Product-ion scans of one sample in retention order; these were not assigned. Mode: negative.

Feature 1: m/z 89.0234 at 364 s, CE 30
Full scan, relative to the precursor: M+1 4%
m/z	Abund
64.966	4
67.001	4
71.013	3
89.023	100

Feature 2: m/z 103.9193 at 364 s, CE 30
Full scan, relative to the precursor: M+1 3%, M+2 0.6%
m/z	Abund
52.489	3
61.987	5
71.493	3
77.157	3
77.446	3
87.924	7
103.919	100

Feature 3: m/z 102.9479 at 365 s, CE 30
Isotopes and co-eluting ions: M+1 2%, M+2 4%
m/z	Abund
59.013	20
61.987	22
87.924	100

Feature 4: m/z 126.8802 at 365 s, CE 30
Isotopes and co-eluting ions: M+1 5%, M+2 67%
m/z	Abund
72.884	5
89.030	5
95.049	5
101.957	5
103.045	6
126.880	100

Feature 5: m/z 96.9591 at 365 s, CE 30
m/z	Abund
70.032	1
78.958	23
79.956	6
91.899	1
96.959	100

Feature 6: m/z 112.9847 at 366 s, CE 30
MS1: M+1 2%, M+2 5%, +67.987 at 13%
m/z	Abund
68.995	100
112.985	3

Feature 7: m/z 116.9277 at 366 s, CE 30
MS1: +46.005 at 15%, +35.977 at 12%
m/z	Abund
59.013	2
66.008	7
71.049	1
72.929	1
73.028	3
99.925	24
116.928	100

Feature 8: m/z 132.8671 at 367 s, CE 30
m/z	Abund
61.987	2
66.930	1
68.995	9
70.098	1
112.984	2
132.867	100

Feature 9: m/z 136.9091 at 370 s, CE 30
m/z	Abund
92.919	100
93.033	15
108.021	5
108.936	5

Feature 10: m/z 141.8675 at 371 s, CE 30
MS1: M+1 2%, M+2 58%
m/z	Abund
90.582	4
99.925	5
102.170	4
123.901	19
141.868	100

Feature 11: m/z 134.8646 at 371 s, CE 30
m/z	Abund
79.066	1
90.924	1
90.997	1
134.865	100

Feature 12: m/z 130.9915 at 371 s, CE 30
m/z	Abund
61.987	100
102.988	3

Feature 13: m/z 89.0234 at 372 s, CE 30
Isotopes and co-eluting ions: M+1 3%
m/z	Abund
53.169	3
58.625	3
60.693	4
89.023	100

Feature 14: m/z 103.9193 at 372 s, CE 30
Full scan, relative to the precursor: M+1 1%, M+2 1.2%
m/z	Abund
61.987	5
65.907	3
87.924	10
103.919	100

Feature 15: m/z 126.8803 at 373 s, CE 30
m/z	Abund
95.033	4
126.880	100

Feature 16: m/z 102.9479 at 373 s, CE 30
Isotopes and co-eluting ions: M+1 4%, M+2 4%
m/z	Abund
52.944	11
61.987	14
87.924	100

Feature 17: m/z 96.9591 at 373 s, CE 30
m/z	Abund
78.958	24
79.956	5
96.959	100

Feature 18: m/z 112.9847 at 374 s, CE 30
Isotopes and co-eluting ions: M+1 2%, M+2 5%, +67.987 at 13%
m/z	Abund
68.995	100
112.985	3

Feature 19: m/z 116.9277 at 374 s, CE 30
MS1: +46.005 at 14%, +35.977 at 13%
m/z	Abund
66.008	7
71.049	1
73.028	2
90.009	2
99.925	23
116.928	100

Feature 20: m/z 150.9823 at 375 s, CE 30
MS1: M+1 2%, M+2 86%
m/z	Abund
50.953	3
61.987	7
63.002	51
63.903	3
71.069	3
101.095	4
103.919	7
106.956	4
106.992	100
122.951	9
136.016	40

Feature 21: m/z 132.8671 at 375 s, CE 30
m/z	Abund
56.946	1
61.987	1
63.991	1
65.885	1
65.984	1
68.995	11
70.021	1
74.004	1
112.985	2
132.867	100

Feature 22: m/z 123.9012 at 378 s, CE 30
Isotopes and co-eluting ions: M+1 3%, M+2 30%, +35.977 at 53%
m/z	Abund
50.117	14
87.924	100
92.269	19
103.367	17
105.935	23
123.901	93

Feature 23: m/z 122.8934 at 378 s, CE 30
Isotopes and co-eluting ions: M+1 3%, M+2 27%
m/z	Abund
59.962	11
85.958	10
95.013	17
122.894	100

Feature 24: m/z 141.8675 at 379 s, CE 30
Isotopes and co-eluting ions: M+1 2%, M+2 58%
m/z	Abund
52.010	3
109.953	4
123.901	18
141.868	100

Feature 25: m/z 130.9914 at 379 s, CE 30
m/z	Abund
61.987	100
102.988	3

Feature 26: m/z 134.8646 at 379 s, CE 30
m/z	Abund
90.924	2
114.990	1
134.865	100

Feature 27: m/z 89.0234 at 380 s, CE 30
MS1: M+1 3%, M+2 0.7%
m/z	Abund
52.910	3
53.686	2
71.750	3
89.023	100

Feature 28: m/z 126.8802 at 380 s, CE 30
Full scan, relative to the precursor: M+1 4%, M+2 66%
m/z	Abund
58.799	5
60.584	5
60.613	5
69.133	5
85.324	5
85.700	5
107.697	7
121.046	6
126.880	100

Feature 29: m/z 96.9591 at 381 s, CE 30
m/z	Abund
78.958	23
79.956	5
96.959	100

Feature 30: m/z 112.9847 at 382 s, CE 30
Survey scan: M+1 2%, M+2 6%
m/z	Abund
68.995	100
112.985	3

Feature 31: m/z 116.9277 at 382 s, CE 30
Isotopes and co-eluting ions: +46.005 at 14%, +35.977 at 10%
m/z	Abund
66.009	5
73.028	2
73.076	1
90.009	1
96.049	1
99.925	26
100.925	2
116.928	100

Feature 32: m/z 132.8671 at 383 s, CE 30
m/z	Abund
58.892	1
61.987	2
68.995	9
112.985	2
132.867	100

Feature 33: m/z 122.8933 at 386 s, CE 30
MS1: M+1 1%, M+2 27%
m/z	Abund
87.924	17
95.013	18
122.893	100

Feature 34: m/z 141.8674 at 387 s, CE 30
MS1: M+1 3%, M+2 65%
m/z	Abund
68.836	3
84.486	3
99.925	6
100.744	3
114.207	3
123.901	20
136.632	3
141.868	100

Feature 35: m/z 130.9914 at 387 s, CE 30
m/z	Abund
61.987	100
102.988	3

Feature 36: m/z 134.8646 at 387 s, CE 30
m/z	Abund
90.924	3
91.922	2
134.865	100

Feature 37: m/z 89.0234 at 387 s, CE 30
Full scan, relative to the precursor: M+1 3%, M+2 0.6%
m/z	Abund
50.052	2
53.730	3
70.721	3
89.023	100

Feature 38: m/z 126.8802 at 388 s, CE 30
m/z	Abund
56.979	5
85.960	6
126.880	100

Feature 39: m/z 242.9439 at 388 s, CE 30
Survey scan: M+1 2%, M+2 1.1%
m/z	Abund
61.987	9
74.044	6
84.879	5
102.948	6
103.919	9
106.117	6
109.863	7
118.966	10
146.938	11
146.960	100
152.912	11
164.905	15
174.956	70
195.936	7

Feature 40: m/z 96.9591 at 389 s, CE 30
m/z	Abund
51.016	1
78.958	24
79.956	5
96.959	100

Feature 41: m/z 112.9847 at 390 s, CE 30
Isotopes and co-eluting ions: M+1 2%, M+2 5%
m/z	Abund
68.995	100
112.985	3

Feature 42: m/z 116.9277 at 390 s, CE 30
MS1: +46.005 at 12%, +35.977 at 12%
m/z	Abund
64.974	1
66.008	4
73.028	1
87.999	1
99.925	25
116.928	100

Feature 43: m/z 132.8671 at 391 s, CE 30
m/z	Abund
58.897	1
61.987	1
63.991	1
68.995	10
81.985	1
112.985	2
132.867	100

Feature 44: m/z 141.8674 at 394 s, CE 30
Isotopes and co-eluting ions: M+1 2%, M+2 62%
m/z	Abund
62.079	3
75.070	3
76.926	3
92.129	4
97.094	4
99.925	7
103.879	3
123.901	21
141.868	100

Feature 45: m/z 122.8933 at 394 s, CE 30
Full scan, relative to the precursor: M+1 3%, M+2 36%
m/z	Abund
50.186	10
53.320	10
58.410	10
78.272	12
92.626	14
95.012	16
96.404	11
100.753	14
112.393	13
122.893	100

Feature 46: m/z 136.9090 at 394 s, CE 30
m/z	Abund
53.902	3
92.919	100
93.033	17
108.021	5
108.936	7

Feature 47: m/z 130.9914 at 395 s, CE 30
m/z	Abund
61.987	100
102.988	3

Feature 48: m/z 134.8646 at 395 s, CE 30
m/z	Abund
66.668	1
76.979	1
92.625	2
104.673	1
112.434	1
130.671	1
134.865	100

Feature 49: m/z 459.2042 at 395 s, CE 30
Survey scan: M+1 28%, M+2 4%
m/z	Abund
50.546	53
51.377	55
59.098	57
64.540	52
71.135	55
92.625	63
97.200	63
117.183	65
127.383	70
164.853	69
164.910	100
431.981	81

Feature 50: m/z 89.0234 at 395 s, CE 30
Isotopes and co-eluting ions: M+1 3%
m/z	Abund
51.678	2
60.456	2
65.126	3
65.677	2
67.090	3
67.208	2
67.562	2
77.824	3
89.023	100

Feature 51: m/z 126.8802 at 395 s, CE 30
m/z	Abund
104.036	5
126.880	100

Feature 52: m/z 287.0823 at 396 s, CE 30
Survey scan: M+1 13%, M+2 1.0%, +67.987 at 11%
m/z	Abund
61.987	5
90.970	8
92.080	4
118.965	28
146.961	29
157.123	51
160.977	6
164.909	10
171.100	4
172.977	7
173.219	4
210.963	4
257.071	47
259.087	60
271.051	9
287.082	100

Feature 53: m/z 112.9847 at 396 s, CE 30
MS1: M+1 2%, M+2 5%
m/z	Abund
68.995	100
112.985	3

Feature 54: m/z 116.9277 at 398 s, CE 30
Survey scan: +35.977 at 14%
m/z	Abund
66.008	7
73.028	1
99.925	27
101.939	1
116.928	100

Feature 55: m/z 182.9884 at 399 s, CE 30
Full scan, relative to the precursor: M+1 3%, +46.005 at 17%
m/z	Abund
57.975	10
68.995	61
94.916	10
112.985	100
138.906	4

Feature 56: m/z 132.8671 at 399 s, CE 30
m/z	Abund
63.991	2
68.995	11
112.985	2
132.867	100

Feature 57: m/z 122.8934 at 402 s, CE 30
m/z	Abund
61.987	18
87.924	14
95.012	21
122.893	100

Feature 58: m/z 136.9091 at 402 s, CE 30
m/z	Abund
78.097	4
87.924	5
92.919	100
93.034	20
108.021	8
128.055	4
132.919	5

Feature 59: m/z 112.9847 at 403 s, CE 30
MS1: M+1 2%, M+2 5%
m/z	Abund
68.995	100
112.985	3

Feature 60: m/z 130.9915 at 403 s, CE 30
m/z	Abund
61.987	100
102.988	3

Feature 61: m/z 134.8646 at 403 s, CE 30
m/z	Abund
62.951	1
90.924	1
91.922	2
134.865	100

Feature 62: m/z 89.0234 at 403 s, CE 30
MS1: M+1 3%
m/z	Abund
58.275	3
63.609	3
76.496	3
85.011	3
89.023	100

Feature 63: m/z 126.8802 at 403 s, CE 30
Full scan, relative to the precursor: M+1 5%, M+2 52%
m/z	Abund
53.140	4
67.652	5
92.628	11
126.880	100

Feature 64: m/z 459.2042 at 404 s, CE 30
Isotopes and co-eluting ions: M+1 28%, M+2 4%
m/z	Abund
51.920	44
154.903	56
164.913	100
196.066	59
250.872	76
341.292	70
431.932	76

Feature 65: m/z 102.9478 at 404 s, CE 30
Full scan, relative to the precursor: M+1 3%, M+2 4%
m/z	Abund
59.013	29
61.987	34
87.924	100

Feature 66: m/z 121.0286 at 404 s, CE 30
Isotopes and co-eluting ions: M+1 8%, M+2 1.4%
m/z	Abund
53.168	4
61.987	7
66.699	4
67.249	4
88.194	4
93.034	12
121.029	100

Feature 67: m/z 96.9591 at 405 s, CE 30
m/z	Abund
58.049	1
78.958	19
79.956	6
96.959	100

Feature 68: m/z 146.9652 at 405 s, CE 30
m/z	Abund
61.987	100
87.924	29
102.948	22
103.919	2
118.966	6

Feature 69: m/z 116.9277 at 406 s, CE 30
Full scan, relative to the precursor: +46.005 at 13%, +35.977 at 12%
m/z	Abund
50.013	1
51.063	1
66.008	7
66.012	1
71.049	2
73.028	5
90.009	2
99.925	28
100.925	2
116.928	100

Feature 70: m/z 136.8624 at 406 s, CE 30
m/z	Abund
51.015	2
64.933	3
87.925	3
92.919	77
93.034	12
108.021	5
108.937	4
136.862	100

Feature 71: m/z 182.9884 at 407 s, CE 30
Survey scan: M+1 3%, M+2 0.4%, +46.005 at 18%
m/z	Abund
57.975	9
68.995	59
94.916	8
112.985	100
113.988	2
138.906	4

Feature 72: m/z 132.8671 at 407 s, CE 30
m/z	Abund
53.962	1
60.965	1
62.942	1
68.995	15
112.985	3
132.867	100

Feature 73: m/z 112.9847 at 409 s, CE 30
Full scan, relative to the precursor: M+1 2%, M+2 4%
m/z	Abund
68.995	100
112.985	4

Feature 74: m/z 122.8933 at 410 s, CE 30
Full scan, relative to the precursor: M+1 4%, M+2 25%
m/z	Abund
56.120	12
61.987	14
87.924	16
92.628	18
94.540	13
119.458	14
122.893	100

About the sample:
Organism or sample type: Homo sapiens
MS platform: Thermo Q Exactive Orbitrap
Strain: T24 bladder cancer cell line
Time: 24 h
Material: cultured cells
Method: negative mode, reversed phase
Sample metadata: sample source: T24 cells; treatment: Hypoxia plus glucose restriction
Data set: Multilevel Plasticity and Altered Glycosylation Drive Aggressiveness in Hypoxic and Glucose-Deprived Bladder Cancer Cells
